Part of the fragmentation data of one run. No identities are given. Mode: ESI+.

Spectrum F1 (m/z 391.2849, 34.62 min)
data <- data.frame(masses = c(113.0836, 148.9359, 167.0884, 261.1216, 279.0991, 355.3762, 373.2528),
  heights = c(34, 91, 18, 35, 100, 6, 16))

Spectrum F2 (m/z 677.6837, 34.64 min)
data <- data.frame(masses = c(120.8802, 129.9932, 133.0804, 183.9235, 184.0731, 196.1584, 235.7940, 246.9875, 259.0607, 450.0430, 500.8886),
  heights = c(5, 5, 6, 6, 100, 5, 5, 6, 7, 6, 6))

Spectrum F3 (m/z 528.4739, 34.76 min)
data <- data.frame(masses = c(182.8362, 254.2106, 259.1181, 284.6850, 338.9322, 349.2680, 382.3595, 387.3161, 400.3349, 410.3132, 436.2896, 439.3800, 441.8750, 442.9849, 444.0443, 450.4127, 454.3192, 460.1099, 465.1888, 467.2711, 468.2500, 469.2795, 470.5633, 484.1449, 492.3964, 510.3606, 511.4160, 519.9279),
  heights = c(6, 5, 5, 5, 7, 5, 5, 5, 4, 8, 4, 5, 6, 6, 8, 4, 10, 11, 5, 6, 15, 17, 9, 16, 7, 100, 69, 6))

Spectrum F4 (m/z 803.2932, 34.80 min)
data <- data.frame(masses = c(183.9732, 202.1701, 203.9853, 274.0518, 291.3326, 291.9926, 350.2097, 366.1254, 453.9752, 463.2106, 503.2431, 504.8231, 512.2969, 619.4242, 641.8102, 657.2968, 699.2062, 704.5625, 718.3938, 728.5366, 742.8884, 743.4934, 744.6095, 758.6844, 767.3459, 773.8596, 784.7126, 785.5660),
  heights = c(93, 10, 44, 97, 11, 100, 26, 32, 54, 12, 22, 14, 34, 17, 15, 52, 16, 24, 17, 14, 14, 33, 17, 29, 19, 20, 16, 54))

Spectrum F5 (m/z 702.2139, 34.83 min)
data <- data.frame(masses = c(133.0862, 179.1060, 184.0730, 185.0768, 219.1742, 220.0964, 260.1657, 263.1017, 306.1084, 339.2891, 339.3496, 346.1768),
  heights = c(7, 7, 100, 12, 67, 18, 7, 6, 29, 27, 4, 6))

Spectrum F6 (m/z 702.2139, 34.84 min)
data <- data.frame(masses = c(184.0857, 253.1654, 382.3273, 391.3390, 393.3516, 424.2933, 457.2505, 511.1287, 524.7281, 527.3167, 538.2529, 540.4561, 551.2099, 561.5347, 565.0275, 581.6078, 604.4431, 613.2106, 624.3342, 634.0358, 642.0972, 658.4540, 672.2900, 673.0767, 674.0763, 682.2618, 683.5110, 684.4940),
  heights = c(32, 13, 11, 15, 8, 12, 12, 14, 11, 8, 17, 14, 10, 19, 14, 17, 10, 8, 13, 21, 25, 20, 26, 9, 28, 11, 100, 34))

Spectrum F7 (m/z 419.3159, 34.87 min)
data <- data.frame(masses = c(71.0744, 85.1041, 113.0670, 127.0521, 141.1339, 261.0912, 275.0580, 289.1019, 293.1476),
  heights = c(4, 11, 8, 48, 10, 18, 100, 18, 18))

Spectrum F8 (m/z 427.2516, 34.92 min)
data <- data.frame(masses = c(129.0560, 164.9894, 178.9544, 194.9362, 247.0102, 261.0207, 263.0882, 269.1389, 287.1391, 329.1146, 343.1063, 345.1999, 367.1907, 409.2512, 411.2381, 427.2493),
  heights = c(12, 5, 59, 7, 78, 92, 5, 88, 19, 92, 4, 5, 4, 10, 4, 100))

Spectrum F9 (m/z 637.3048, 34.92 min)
data <- data.frame(masses = c(184.0729, 337.0232, 393.0851, 469.1182, 525.1793, 581.2421, 637.3016),
  heights = c(15, 12, 26, 9, 50, 100, 9))

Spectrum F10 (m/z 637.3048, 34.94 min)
data <- data.frame(masses = c(513.5829, 525.1892, 581.2357),
  heights = c(7, 8, 100))

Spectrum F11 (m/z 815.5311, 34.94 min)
data <- data.frame(masses = c(184.0730, 185.0770, 459.1897, 461.2034),
  heights = c(100, 7, 4, 14))

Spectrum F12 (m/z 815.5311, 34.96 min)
data <- data.frame(masses = c(184.0264, 435.1340, 459.2487, 460.0225, 461.2698, 463.3691, 487.1647, 495.9086, 505.2104, 533.1461, 630.7122, 643.4984, 691.4601, 711.1656, 717.6082, 728.4827, 741.5740, 746.0815, 755.4956, 756.4562, 778.9078, 779.6317, 783.2491, 797.6467, 798.7505, 805.7063, 806.4875, 807.1870),
  heights = c(27, 11, 19, 5, 100, 5, 9, 5, 6, 5, 9, 5, 4, 5, 12, 6, 9, 7, 8, 10, 5, 9, 4, 35, 12, 15, 5, 4))

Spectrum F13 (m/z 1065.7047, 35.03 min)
data <- data.frame(masses = c(569.2929, 625.2686, 683.2917, 709.6373, 713.4602, 735.0388, 836.3816, 897.0273, 898.8560, 903.3184, 918.3005, 943.6532, 978.6273, 979.5099, 980.3314, 1002.5493, 1007.3276, 1022.4797, 1029.1917, 1035.7653, 1038.6132, 1040.4916, 1045.3275, 1047.5256, 1049.0347, 1050.6952, 1053.1356, 1056.8341),
  heights = c(28, 25, 34, 43, 24, 39, 32, 31, 25, 74, 43, 30, 56, 79, 26, 76, 64, 56, 78, 73, 34, 44, 45, 29, 45, 32, 36, 100))

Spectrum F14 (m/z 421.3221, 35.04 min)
data <- data.frame(masses = c(91.1001, 109.1016, 123.1180, 149.0232, 150.0267, 151.0278, 155.0101, 178.8424, 248.2453, 311.1177, 356.7749, 361.8392, 362.8385, 403.3561),
  heights = c(17, 28, 17, 59, 70, 26, 100, 17, 15, 15, 15, 53, 67, 28))

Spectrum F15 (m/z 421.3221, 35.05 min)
data <- data.frame(masses = c(85.0127, 127.1260, 128.1283, 151.0277, 155.0292, 183.0314, 263.0806, 267.1785, 274.8196, 276.0882, 277.1178, 290.1831, 291.1397, 294.0592, 295.2641, 307.2578, 321.1347, 339.0704, 344.7201, 359.2492, 360.9794, 361.7335, 363.1394, 377.0764, 379.1458, 403.2596, 404.2111, 412.2089),
  heights = c(11, 18, 17, 9, 18, 8, 11, 7, 12, 39, 45, 14, 27, 13, 31, 19, 8, 8, 12, 8, 30, 8, 12, 18, 7, 100, 27, 12))

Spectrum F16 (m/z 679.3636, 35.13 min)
data <- data.frame(masses = c(184.0977, 388.1029, 517.2469, 518.5315, 519.4659, 615.3232, 616.0649, 619.4477, 635.3868, 651.0039, 661.2448, 662.5408),
  heights = c(18, 100, 8, 4, 4, 5, 5, 9, 19, 7, 64, 11))

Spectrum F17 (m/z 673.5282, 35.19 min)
data <- data.frame(masses = c(184.1231, 231.2740, 235.2282, 265.1890, 308.0750, 322.2585, 323.1520, 335.3243, 401.1399, 414.2417, 509.3912, 511.3304, 554.3904, 555.0178, 569.4276, 572.3666, 585.1282, 613.1603, 614.4679, 616.0432, 617.4973, 627.6264, 637.3534, 640.6236, 645.3478, 655.6086, 659.1743),
  heights = c(7, 11, 18, 19, 7, 10, 14, 11, 4, 13, 6, 15, 23, 21, 9, 30, 13, 9, 100, 6, 4, 13, 18, 20, 18, 68, 5))

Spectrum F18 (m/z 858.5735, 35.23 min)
data <- data.frame(masses = c(184.0524, 185.0180, 297.2490, 464.5316, 492.5952, 504.3302, 516.6984, 522.2722, 598.6627, 602.3077, 668.4948, 673.6184, 758.7061, 760.7426, 770.5848, 771.5885, 773.8121, 774.7631, 798.3552, 799.5582, 808.7563, 814.4572, 815.0580, 826.9341, 830.5548, 840.4517, 841.5483, 842.9517),
  heights = c(100, 8, 6, 7, 6, 8, 10, 6, 11, 6, 5, 42, 5, 9, 5, 34, 10, 10, 28, 17, 7, 7, 8, 18, 8, 58, 7, 6))

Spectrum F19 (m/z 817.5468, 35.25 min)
data <- data.frame(masses = c(184.1174, 283.0518, 441.3013, 457.3369, 459.3637, 463.2450, 479.3274, 481.3026, 507.2580, 535.4180, 555.3648, 557.5186, 567.5215, 632.6274, 663.7216, 688.5341, 732.2690, 743.6147, 757.6652, 758.5422, 774.5474, 787.3177, 799.5521, 800.3839, 808.4628),
  heights = c(13, 11, 4, 70, 40, 33, 32, 93, 15, 6, 11, 4, 5, 9, 7, 5, 5, 10, 5, 27, 4, 6, 100, 5, 13))

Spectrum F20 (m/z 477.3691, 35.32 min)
data <- data.frame(masses = c(106.8835, 118.9846, 164.9721, 234.0899, 302.9106, 320.9182, 358.8433, 395.9686, 417.8568, 418.8550, 467.3635),
  heights = c(9, 5, 6, 5, 13, 20, 51, 7, 100, 21, 8))

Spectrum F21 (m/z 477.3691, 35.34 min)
data <- data.frame(masses = c(155.0124, 238.0165, 271.2890, 302.8116, 307.2708, 315.1840, 333.2657, 338.2682, 357.2160, 365.2422, 376.2646, 389.2179, 392.0389, 395.3438, 396.0601, 405.2870, 417.2979, 419.1299, 420.4527, 429.5267, 431.4880, 432.9066, 434.7787, 441.3242, 449.3293, 459.1774, 460.2750, 461.1420),
  heights = c(6, 14, 8, 5, 4, 7, 7, 6, 13, 5, 6, 4, 9, 7, 9, 5, 18, 7, 5, 5, 6, 21, 10, 11, 5, 100, 41, 18))

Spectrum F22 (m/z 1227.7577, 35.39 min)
data <- data.frame(masses = c(508.4903, 604.9719, 632.6606, 815.2498, 884.6232, 895.5594, 973.9368, 988.0170, 1006.9824, 1066.2421, 1068.4869, 1073.3124, 1082.0707, 1111.4065, 1122.5088, 1126.6760, 1138.2239, 1139.4244, 1142.5728, 1167.0541, 1169.9929, 1175.7002, 1183.4280, 1199.6466, 1205.7625, 1209.7081, 1210.7593, 1218.2004),
  heights = c(21, 24, 16, 28, 33, 22, 21, 20, 29, 20, 17, 24, 31, 16, 38, 24, 28, 23, 49, 34, 68, 20, 100, 16, 51, 81, 18, 30))

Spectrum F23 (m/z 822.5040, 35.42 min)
data <- data.frame(masses = c(386.1394, 604.3048),
  heights = c(30, 100))

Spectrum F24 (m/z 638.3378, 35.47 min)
data <- data.frame(masses = c(393.0875, 394.0916, 395.0924, 526.1824, 527.1849, 582.2456, 583.2475),
  heights = c(4, 7, 6, 12, 34, 19, 100))

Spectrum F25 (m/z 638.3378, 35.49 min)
data <- data.frame(masses = c(527.2064, 582.4772, 583.2911),
  heights = c(4, 18, 100))

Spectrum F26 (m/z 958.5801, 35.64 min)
data <- data.frame(masses = c(461.5203, 492.1255, 584.4700, 620.2933, 627.2799, 696.9803, 698.7538, 740.3347, 756.8717, 774.3610, 775.7129, 780.6851, 785.6895, 796.6456, 812.6310, 834.7520, 839.4818, 870.5341, 873.2847, 874.2396, 878.6080, 884.7177, 898.1125, 899.6771, 920.2616, 929.3679, 940.5968, 941.4379),
  heights = c(24, 34, 28, 29, 24, 24, 89, 25, 35, 36, 34, 26, 24, 69, 30, 26, 45, 28, 73, 59, 28, 26, 41, 56, 29, 26, 100, 26))

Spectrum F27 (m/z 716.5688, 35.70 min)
data <- data.frame(masses = c(184.0133, 217.1230, 423.0739, 461.1714, 517.4452, 569.3579, 575.6967, 576.6776, 613.8527, 629.4258, 630.5614, 638.1844, 644.7555, 653.9518, 656.0723, 657.2305, 657.8763, 659.2858, 673.1282, 674.2651, 683.9119, 689.0618, 690.2385, 696.7574, 697.8309, 698.7567, 699.5181, 712.2705),
  heights = c(19, 20, 15, 22, 20, 41, 100, 26, 32, 30, 28, 16, 36, 19, 20, 69, 28, 19, 29, 23, 31, 37, 22, 16, 58, 71, 57, 43))

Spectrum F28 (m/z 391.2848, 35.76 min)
data <- data.frame(masses = c(113.0988, 148.9431, 166.9645, 260.2489, 261.1688, 279.1056, 373.3106),
  heights = c(26, 75, 18, 5, 25, 100, 8))

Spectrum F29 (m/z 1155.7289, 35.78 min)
data <- data.frame(masses = c(817.1917, 851.7006, 1099.4409, 1137.6630),
  heights = c(4, 5, 100, 21))

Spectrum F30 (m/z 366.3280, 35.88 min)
data <- data.frame(masses = c(157.9573, 162.1020, 168.0410, 184.1250, 186.0957, 194.1895, 204.1107, 218.1945, 246.2386, 250.2839, 277.3228, 278.3149, 281.3297, 292.1547, 300.1495, 304.3163, 305.9814, 307.2320, 316.2629, 321.9447, 330.1993, 334.3606, 337.9448, 348.3146, 349.3656),
  heights = c(4, 8, 15, 6, 13, 6, 40, 8, 4, 11, 5, 6, 6, 8, 6, 7, 23, 9, 9, 7, 9, 8, 8, 61, 100))

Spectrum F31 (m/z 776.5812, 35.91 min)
data <- data.frame(masses = c(183.9730, 184.8321, 403.0483, 437.2287, 543.1963, 593.0378, 603.5717, 636.6724, 646.4543, 653.6621, 663.5596, 678.5519, 690.0830, 716.5945, 717.5333, 720.3928, 726.6818, 733.4852, 758.6354, 762.8228, 772.8970),
  heights = c(100, 5, 5, 6, 6, 4, 4, 4, 8, 11, 4, 6, 5, 9, 23, 5, 4, 9, 70, 7, 5))

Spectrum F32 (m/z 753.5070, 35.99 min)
data <- data.frame(masses = c(183.9584, 335.2177, 337.2932, 525.4724, 599.6486, 626.9045, 653.8262, 655.5020, 661.5612, 676.6100, 679.5031, 693.4688, 695.6533, 697.4781, 709.0951, 717.5675, 721.6510, 732.5292, 735.5039, 736.6234),
  heights = c(6, 8, 5, 5, 15, 4, 6, 10, 26, 5, 14, 9, 10, 15, 6, 8, 8, 4, 100, 9))

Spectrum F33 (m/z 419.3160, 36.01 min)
data <- data.frame(masses = c(127.0276, 141.0821, 148.9666, 261.0335, 275.0764, 289.1539, 293.1134, 307.1575),
  heights = c(39, 10, 10, 21, 100, 26, 13, 4))

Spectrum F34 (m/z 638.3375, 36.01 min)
data <- data.frame(masses = c(337.0250, 393.0858, 394.0894, 470.1248, 525.1784, 526.1837, 581.2425, 582.2457),
  heights = c(5, 10, 8, 4, 12, 40, 12, 100))

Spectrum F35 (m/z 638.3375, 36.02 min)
data <- data.frame(masses = c(581.3337, 582.3516),
  heights = c(16, 100))

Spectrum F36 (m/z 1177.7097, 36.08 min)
data <- data.frame(masses = c(884.6077, 885.6095, 886.6117, 1133.7162, 1177.7039),
  heights = c(16, 43, 100, 11, 6))

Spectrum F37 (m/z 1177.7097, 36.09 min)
data <- data.frame(masses = c(884.6887, 885.6935, 886.6420, 1159.6829),
  heights = c(16, 41, 100, 6))

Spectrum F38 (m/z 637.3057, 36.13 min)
data <- data.frame(masses = c(581.3181),
  heights = c(100))

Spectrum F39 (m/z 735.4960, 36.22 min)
data <- data.frame(masses = c(154.9641, 184.0064, 201.1846, 211.0722, 243.1184, 261.2490, 265.2717, 299.2458, 303.2859, 317.2264, 321.1958, 401.3033, 419.2510, 453.2328, 457.3207, 473.3163, 475.2527, 496.3549, 507.4865, 525.5616, 581.6029, 599.4982, 600.5516, 661.5504, 675.4213, 679.5504, 716.5720, 717.5018),
  heights = c(23, 52, 16, 29, 30, 29, 25, 42, 20, 39, 17, 13, 13, 61, 16, 16, 65, 29, 18, 12, 52, 100, 23, 15, 12, 14, 23, 24))

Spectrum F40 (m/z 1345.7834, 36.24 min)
data <- data.frame(masses = c(737.2534, 764.7343, 797.5343, 844.8175, 845.5710, 903.7491, 913.5958, 999.0417, 1061.5681, 1081.4086, 1117.4363, 1124.6619, 1157.5078, 1160.4047, 1199.9967, 1224.9171, 1258.6187, 1289.3438, 1297.4122, 1299.0520, 1303.3453, 1307.5714, 1309.6165, 1312.6229, 1316.1963, 1317.7542, 1328.3912, 1329.2820),
  heights = c(39, 46, 75, 34, 26, 26, 32, 34, 48, 65, 25, 52, 35, 25, 83, 39, 39, 41, 33, 51, 53, 69, 47, 31, 100, 30, 43, 32))

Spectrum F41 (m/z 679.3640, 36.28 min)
data <- data.frame(masses = c(183.9950, 197.2207, 235.1096, 307.1937, 314.0798, 373.2731, 375.0591, 423.4072, 451.2104, 521.1769, 532.6924, 534.3984, 561.3434, 590.0005, 594.8440, 605.4072, 606.7899, 619.2932, 623.2950, 635.1838, 636.4402, 637.9764, 643.9167, 660.7756, 661.8222, 662.6213, 668.9508, 670.2634),
  heights = c(64, 14, 12, 11, 8, 27, 8, 26, 13, 12, 17, 10, 13, 14, 29, 21, 14, 25, 27, 12, 9, 14, 15, 59, 56, 100, 10, 8))

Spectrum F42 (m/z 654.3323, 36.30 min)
data <- data.frame(masses = c(184.0659, 210.1574, 242.9862, 264.1085, 265.2454, 285.1987, 465.3073, 493.2238, 508.4551, 516.3887, 521.7747, 542.5901, 549.5341, 567.5603, 569.8784, 594.0624, 595.6474, 599.1697, 612.4799, 619.4256, 624.4766, 625.5287, 633.1439, 646.2142),
  heights = c(33, 29, 40, 12, 25, 42, 27, 29, 76, 48, 56, 50, 25, 91, 33, 100, 74, 43, 96, 24, 41, 66, 59, 32))

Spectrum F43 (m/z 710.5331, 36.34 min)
data <- data.frame(masses = c(183.9882, 228.0951, 235.1278, 266.2188, 318.2122, 448.3062, 476.3938, 482.3255, 495.9586, 518.2615, 574.5713, 586.4980, 692.5540, 701.9500),
  heights = c(100, 5, 7, 4, 7, 7, 16, 7, 4, 5, 8, 11, 15, 7))

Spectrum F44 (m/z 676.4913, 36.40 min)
data <- data.frame(masses = c(184.0196, 369.0116, 371.0902, 438.2899, 516.1337, 589.3082, 595.3548, 601.0347, 618.4995, 621.5330, 633.1156, 646.0976, 658.3015, 665.1421, 667.9360, 668.7408, 676.4828),
  heights = c(90, 4, 4, 4, 5, 7, 5, 6, 5, 8, 7, 5, 8, 5, 6, 4, 100))

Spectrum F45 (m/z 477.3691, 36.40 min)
data <- data.frame(masses = c(102.0442, 113.0970, 114.1489, 133.0852, 136.8777, 147.1510, 184.0730, 192.9318, 320.9192, 358.8469, 416.7091, 417.8561, 459.2525, 460.5607),
  heights = c(13, 14, 13, 16, 14, 14, 20, 12, 16, 40, 13, 100, 12, 16))

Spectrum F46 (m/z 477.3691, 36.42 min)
data <- data.frame(masses = c(270.9035, 333.1315, 358.8048, 360.9199, 365.2640, 388.2125, 392.0898, 401.1045, 403.2775, 415.3010, 416.9621, 417.8990, 418.9855, 419.8715, 432.1652, 434.7089, 435.8914, 445.8490, 459.3304, 460.3573),
  heights = c(5, 7, 47, 13, 13, 5, 11, 7, 7, 6, 45, 55, 26, 12, 8, 19, 10, 11, 100, 63))

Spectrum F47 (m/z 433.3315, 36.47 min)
data <- data.frame(masses = c(208.8668, 210.9657, 318.9005, 320.9035, 322.8763, 323.9547, 415.3502),
  heights = c(6, 9, 10, 100, 72, 4, 5))

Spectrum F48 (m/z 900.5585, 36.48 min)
data <- data.frame(masses = c(184.0730, 188.8785, 206.0539, 227.2866, 248.0389, 447.6982, 459.1860, 463.2193, 505.3688, 565.3063, 572.0864, 815.4787, 832.6263),
  heights = c(100, 4, 7, 4, 4, 4, 19, 22, 5, 5, 5, 40, 4))

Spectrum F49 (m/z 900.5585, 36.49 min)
data <- data.frame(masses = c(286.9640, 514.2251, 597.4011, 630.5791, 632.6977, 640.5360, 645.5696, 661.6056, 692.8662, 715.5623, 717.6000, 739.1182, 741.5376, 772.4680, 780.5050, 813.6539, 815.5941, 816.6288, 826.1464, 840.0052, 840.6901, 841.5773, 842.7349, 856.5031, 882.5815, 891.5931),
  heights = c(5, 6, 5, 7, 6, 6, 7, 6, 5, 13, 6, 5, 5, 4, 8, 16, 100, 6, 8, 11, 12, 9, 9, 6, 19, 7))

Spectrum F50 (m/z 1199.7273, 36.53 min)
data <- data.frame(masses = c(338.1499, 384.1379, 525.0183, 539.0436, 703.5321, 782.9679, 804.9896, 868.4957, 886.6198, 890.5088, 908.2408, 919.4299, 927.4100, 928.0140, 933.2961, 939.5496, 974.5693, 1008.7889, 1033.8005, 1079.5938, 1111.5997, 1123.3140, 1124.3302, 1137.6433, 1175.3710, 1178.1071, 1181.8208, 1191.3251),
  heights = c(4, 5, 10, 8, 13, 9, 6, 6, 20, 6, 12, 7, 7, 4, 8, 4, 4, 5, 6, 9, 7, 7, 5, 10, 7, 6, 100, 6))

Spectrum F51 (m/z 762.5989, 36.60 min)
data <- data.frame(masses = c(183.9879, 184.9845, 523.3923, 524.3826, 577.5235, 621.5281, 719.2977, 744.5488, 745.5305),
  heights = c(100, 6, 5, 10, 74, 9, 5, 23, 4))

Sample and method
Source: Homo sapiens
Acquired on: LTQ Orbitrap Velos
Preparation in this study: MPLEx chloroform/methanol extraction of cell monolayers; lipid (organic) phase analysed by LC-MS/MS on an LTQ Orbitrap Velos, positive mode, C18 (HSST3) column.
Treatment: mock infection
Time: 36 h
Method: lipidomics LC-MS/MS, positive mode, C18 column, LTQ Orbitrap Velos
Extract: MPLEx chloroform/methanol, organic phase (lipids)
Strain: Calu-3
Material: cultured lung cells, lipid extract
Project: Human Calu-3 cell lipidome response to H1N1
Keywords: omics, lipidomics, H7N9
MassIVE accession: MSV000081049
